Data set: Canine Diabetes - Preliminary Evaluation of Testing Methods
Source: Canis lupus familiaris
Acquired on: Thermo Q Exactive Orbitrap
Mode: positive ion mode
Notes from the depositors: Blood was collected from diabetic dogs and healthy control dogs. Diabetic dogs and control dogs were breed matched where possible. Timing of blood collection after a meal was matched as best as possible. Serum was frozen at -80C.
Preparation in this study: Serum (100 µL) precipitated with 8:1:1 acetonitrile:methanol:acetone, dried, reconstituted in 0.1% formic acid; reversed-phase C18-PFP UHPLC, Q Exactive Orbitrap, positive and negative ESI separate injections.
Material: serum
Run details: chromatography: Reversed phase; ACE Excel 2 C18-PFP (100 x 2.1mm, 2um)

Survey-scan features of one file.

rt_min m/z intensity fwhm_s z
0.78 180.0434 2.0e5 2 -
0.78 341.1480 1.8e5 2 -
0.78 149.0265 1.2e6 2 1
0.78 281.2062 6.4e5 1 -
0.78 309.1283 4.5e5 3 1
0.78 265.0224 2.8e5 5 -
0.78 201.9832 2.6e5 3 -
0.78 357.0695 1.6e5 2 -
0.78 75.0441 1.2e6 2 1
0.78 119.0337 1.1e6 2 -
0.78 85.0283 5.9e5 8 -
0.78 113.0709 4.4e5 2 -
0.78 177.0994 3.1e5 2 -
0.78 273.1200 3.1e5 2 -
0.78 296.0465 2.9e5 1 -
0.78 75.0262 2.0e5 2 -
0.78 306.0960 1.6e5 1 -
0.79 106.0500 3.7e5 3 -
0.79 269.0534 3.3e5 1 -
0.79 182.9503 2.7e5 1 -
0.79 113.0349 2.5e5 1 -
0.79 91.0389 2.3e5 2 -
0.79 137.0445 2.2e5 2 -
0.79 255.9482 2.1e5 1 -
0.79 173.0418 2.0e5 1 -
0.79 171.1487 1.6e5 4 -
0.79 220.9961 1.5e5 2 -
0.79 104.5279 3.3e5 2 -
0.79 149.9399 1.8e5 2 -
0.79 334.2067 1.7e5 1 -
0.79 112.0281 8.7e5 1 -
0.79 100.0289 2.7e5 4 -
0.79 156.0358 2.6e5 2 -
0.79 70.0124 2.3e5 1 -
0.79 88.5206 2.2e5 2 -
0.79 131.9297 2.1e5 3 -
0.79 107.0309 2.0e5 1 -
0.79 160.9641 1.7e5 1 -
0.80 145.0260 8.0e5 1 -
0.80 95.5227 5.2e5 2 -
0.80 289.0444 3.5e5 1 -
0.80 192.9790 3.2e5 2 -
0.80 310.1121 2.1e5 2 -
0.80 224.0475 1.8e5 1 -
0.80 153.0122 1.7e5 1 -
0.80 203.1385 1.7e5 2 -
0.80 154.0315 1.6e5 1 -
0.80 202.0707 1.5e5 2 -
0.80 203.0145 5.6e5 2 -
0.80 138.0239 2.4e5 2 -
0.80 238.9908 2.0e5 2 -
0.80 248.9465 1.8e5 2 -
0.80 113.0318 5.7e5 2 -
0.80 243.0031 4.7e5 2 -
0.80 352.2429 3.4e5 2 -
0.80 168.0429 2.7e5 1 -
0.80 149.0341 2.7e5 2 -
0.80 117.5183 1.9e5 1 -
0.81 137.5266 9.3e5 2 -
0.81 148.0378 5.8e5 1 -
0.81 131.0561 5.4e5 2 -
0.81 141.0708 3.7e5 2 -
0.81 139.5310 3.3e5 3 -
0.81 119.5156 2.6e5 2 -
0.81 227.0600 2.3e5 1 -
0.81 113.0961 1.6e5 3 -
0.81 140.0293 6.2e5 2 -
0.81 178.0890 4.6e5 2 -
0.81 178.0244 4.3e5 1 -
0.81 160.0478 3.9e5 2 -
0.81 218.1489 2.8e5 2 -
0.81 341.0743 2.3e5 1 -
0.81 136.5073 2.3e5 1 -
0.81 106.1107 1.7e5 1 -
0.81 202.0382 1.6e5 2 -
0.81 222.0962 1.5e5 2 -
0.81 99.0553 3.3e5 105 -
0.81 361.0647 2.6e5 2 -
0.81 73.0396 2.5e5 2 -
0.81 377.0368 2.5e5 2 -
0.81 102.0913 2.3e5 5 -
0.81 230.0720 1.8e5 1 -
0.81 271.0683 1.5e5 1 -
0.82 260.0582 7.4e5 1 2
0.82 173.0917 7.3e5 2 -
0.82 114.0550 3.8e5 8 -
0.82 189.0226 3.7e5 2 -
0.82 105.1040 3.3e5 2 -
0.82 192.0460 2.6e5 3 -
0.82 237.1071 1.9e5 1 -
0.82 184.0628 7.1e5 2 -
0.82 407.0706 2.9e5 2 -
0.82 229.0699 2.5e5 1 -
0.82 141.0359 2.3e5 2 -
0.82 105.0674 2.0e5 2 -
0.82 225.1074 1.8e5 2 -
0.82 131.0698 1.5e5 2 -
0.82 191.1021 8.5e5 2 -
0.82 146.0809 6.8e5 2 -
0.82 83.0491 2.8e5 3 -
0.82 214.0650 2.5e5 1 -
0.82 263.9919 2.4e5 2 -
0.82 206.0453 2.2e5 2 -
0.82 255.0447 1.8e5 1 -
0.82 161.0917 1.8e5 2 -
0.82 147.0362 1.8e5 1 -
0.82 188.0913 1.6e5 1 -
0.82 190.0419 1.6e5 1 -
0.83 192.0350 1.1e6 2 2
0.83 81.0334 8.8e5 2 -
0.83 152.0467 8.4e5 2 -
0.83 274.0683 5.9e5 2 2
0.83 87.0440 5.7e5 8 -
0.83 213.5673 2.9e5 2 -
0.83 177.0865 2.6e5 2 -
0.83 353.1010 2.4e5 1 -
0.83 125.0594 1.8e5 2 -
0.83 130.5140 1.7e5 2 -
0.83 382.0550 1.7e5 2 -
0.83 111.0440 1.1e6 3 -
0.83 413.0957 7.3e5 2 -
0.83 132.0350 4.1e5 3 -
0.83 419.0385 2.2e5 1 -
0.83 373.1069 1.8e5 1 -
0.83 258.0942 1.7e5 1 -
0.83 133.5297 1.6e5 2 -
0.83 264.9996 1.0e6 3 -
0.83 122.5278 9.5e5 3 -
0.83 147.0651 7.3e5 5 -
0.83 204.5622 5.3e5 2 -
0.83 143.5431 4.9e5 2 -
0.83 111.0552 3.9e5 2 -
0.83 243.1832 3.7e5 2 -
0.83 151.0276 2.9e5 3 -
0.83 274.0804 1.7e5 2 -
0.83 227.0499 1.6e5 3 -
0.83 275.1340 9.7e5 2 1
0.83 134.0445 7.8e5 2 -
0.83 246.1808 6.3e5 2 -
0.83 184.5506 5.6e5 2 -
0.83 204.0296 4.3e5 2 -
0.83 254.9712 3.1e5 2 -
0.83 156.0263 2.7e5 2 -
0.83 193.0541 2.4e5 2 -
0.83 162.1120 1.7e5 2 -
0.84 102.0549 1.1e6 2 -
0.84 111.0200 2.5e5 3 -
0.84 71.0726 1.8e5 2 -
0.84 262.1027 2.2e5 2 -
0.84 139.5195 2.1e5 2 -
0.84 91.0274 3.1e5 4 -
0.84 191.0181 2.6e5 1 -
0.85 159.0620 5.5e5 3 -
0.85 205.0815 5.3e5 2 -
0.85 226.0554 4.7e5 4 -
0.85 192.5753 4.4e5 2 -
0.85 384.1432 3.5e5 2 -
0.85 170.0511 3.4e5 1 -
0.85 315.0854 2.4e5 1 -
0.85 160.0342 8.4e5 2 -
0.85 211.0430 6.3e5 2 -
0.85 200.0227 5.8e5 2 -
0.85 154.0264 3.6e5 1 -
0.85 141.0907 2.4e5 24 -
0.86 71.0684 7.0e5 2 -
0.86 119.0694 6.3e5 2 -
0.86 257.0732 6.0e5 2 -
0.86 117.5359 3.8e5 2 -
0.86 133.0495 3.4e5 4 -
0.86 89.0345 2.7e5 106 -
0.86 215.9950 2.7e5 2 -
0.86 132.0033 2.4e5 19 -
0.86 246.1439 1.2e6 2 -
0.86 365.1046 8.2e5 2 -
0.86 134.0267 4.4e5 2 -
0.86 123.0438 1.6e5 16 -
0.86 151.0472 7.2e5 2 -
0.86 198.0250 5.2e5 2 -
0.86 240.1083 2.5e5 1 -
0.86 227.1134 1.8e5 1 -
0.87 125.0959 2.6e5 27 -
0.87 103.0500 3.8e5 5 -
0.87 120.0655 1.6e5 4 -
0.87 217.1540 9.6e5 2 1
0.87 161.0917 7.4e5 2 -
0.87 360.1492 3.1e5 2 -
0.87 199.0626 2.6e5 2 -
0.87 226.1181 2.3e5 3 -
0.87 211.5514 1.9e5 2 -
0.87 111.0803 1.8e5 14 -
0.87 125.0595 1.6e5 14 -
0.88 278.0797 7.7e5 2 1
0.88 100.0288 2.9e5 13 -
0.88 72.0807 1.9e5 2 -
0.88 88.0756 5.0e5 12 -
0.88 166.1069 4.5e5 2 -
0.88 172.9562 3.3e5 14 -
0.88 127.0752 2.9e5 79 -
0.88 200.0438 2.0e5 2 -
0.88 172.0710 1.8e5 2 -
